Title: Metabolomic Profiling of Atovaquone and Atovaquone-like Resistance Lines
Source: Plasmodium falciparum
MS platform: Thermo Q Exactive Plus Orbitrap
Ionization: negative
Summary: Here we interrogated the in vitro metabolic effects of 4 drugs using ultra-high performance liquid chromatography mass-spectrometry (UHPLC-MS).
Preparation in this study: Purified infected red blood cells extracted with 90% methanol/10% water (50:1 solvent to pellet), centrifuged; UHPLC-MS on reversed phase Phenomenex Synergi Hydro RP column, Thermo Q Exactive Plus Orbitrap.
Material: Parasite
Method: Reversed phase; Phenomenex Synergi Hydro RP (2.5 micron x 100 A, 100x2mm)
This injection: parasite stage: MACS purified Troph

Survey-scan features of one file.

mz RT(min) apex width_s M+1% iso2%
191.073 2.72 1.3e5 10 - -
288.977 2.73 2.2e5 7 - -
215.140 2.73 1.4e5 7 11 -
338.056 2.73 1.3e5 8 15 -
344.073 2.73 9.6e4 7 13 -
460.180 2.73 9.3e4 10 18 -
271.055 2.74 2.1e5 7 9 -
253.086 2.77 6.1e5 7 8 4
246.073 2.82 3.4e5 8 9 -
92.025 2.84 2.3e5 7 - -
204.071 2.84 1.1e5 9 - -
293.020 2.85 2.8e5 8 12 -
274.949 2.85 2.4e5 7 5 -
299.037 2.85 2.4e5 9 10 -
136.028 2.85 2.3e5 7 6 -
192.990 2.85 1.6e5 8 - -
271.070 2.85 1.5e5 5 11 -
233.008 2.85 1.4e5 7 - -
375.055 2.85 1.2e5 6 13 -
171.008 2.85 1.1e5 6 - -
134.047 2.89 3.0e5 9 6 -
96.970 2.97 5.8e5 62 - -
247.093 2.97 1.0e5 8 - -
122.033 2.97 9.1e4 107 - -
201.025 2.99 2.3e5 12 12 15
223.020 3.01 6.5e5 16 - -
130.944 3.01 5.7e5 42 - -
299.006 3.01 4.2e5 15 9 -
291.989 3.01 3.4e5 34 - -
214.988 3.01 3.3e5 7 6 36
225.017 3.01 3.0e5 8 8 -
198.932 3.01 2.7e5 15 - -
169.048 3.01 2.3e5 26 - -
127.001 3.01 2.2e5 15 - -
236.971 3.01 2.2e5 27 9 -
178.973 3.01 1.9e5 16 - -
305.023 3.01 1.4e5 13 10 -
143.021 3.01 9.4e4 28 - -
202.987 3.07 1.3e5 14 - -
274.918 3.07 1.3e5 16 - -
115.921 3.08 5.8e5 89 - -
234.976 3.08 5.8e5 20 - -
142.020 3.08 4.8e5 28 - -
232.975 3.08 4.6e5 28 6 -
263.994 3.08 4.4e5 29 - -
207.967 3.08 4.1e5 33 4 4
88.048 3.08 3.6e5 121 - -
141.092 3.08 2.6e5 104 - -
181.010 3.08 2.4e5 35 - -
103.040 3.08 2.2e5 39 - -
181.072 3.08 1.6e5 21 - -
132.923 3.08 1.6e5 69 - -
300.120 3.08 1.5e5 9 17 -
203.973 3.08 1.5e5 26 - -
156.944 3.08 1.2e5 32 - -
375.152 3.08 1.1e5 15 15 -
260.089 3.08 9.5e4 9 - -
116.972 3.08 9.3e4 15 - -
325.102 3.12 1.8e5 6 15 -
250.031 3.14 2.9e5 5 7 -
326.017 3.14 9.9e4 5 - -
168.028 3.15 5.9e5 4 6 -
244.014 3.15 4.4e5 6 8 -
159.939 3.15 3.8e5 36 - -
204.004 3.15 1.2e5 6 - -
285.964 3.16 3.6e5 6 4 -
343.024 3.16 1.5e5 8 7 -
412.220 3.17 1.8e5 6 19 -
266.005 3.17 1.4e5 11 - -
353.028 3.17 1.2e5 6 - -
412.134 3.18 3.4e5 6 19 -
201.025 3.18 3.0e5 2 - -
100.934 3.18 2.9e5 76 - -
216.962 3.18 1.0e5 6 - -
258.978 3.18 1.0e5 8 - -
201.124 3.18 1.0e5 6 - -
233.078 3.19 9.7e4 14 - -
346.010 3.20 6.0e5 22 9 -
331.046 3.20 4.9e5 24 - -
246.971 3.20 2.9e5 3 - -
484.116 3.21 2.4e5 7 17 -
331.055 3.21 2.3e5 20 15 10
500.081 3.21 1.2e5 10 14 -
161.936 3.21 1.1e5 9 - -
146.027 3.23 6.7e5 2 - -
146.063 3.23 6.3e5 3 - -
478.099 3.23 3.5e5 18 - -
100.934 3.23 3.0e5 3 - -
493.063 3.23 2.4e5 17 - -
515.045 3.23 1.3e5 10 16 -
103.059 3.24 1.1e5 6 - -
146.014 3.26 2.2e5 5 - -
146.071 3.26 1.5e5 2 - -
146.033 3.27 4.7e5 4 - -
146.296 3.27 1.2e5 13 - -
145.795 3.28 2.6e5 9 - -
202.981 3.28 1.4e5 14 - -
100.934 3.29 3.3e5 3 - -
215.960 3.29 1.5e5 14 - -
227.961 3.30 1.5e5 14 - -
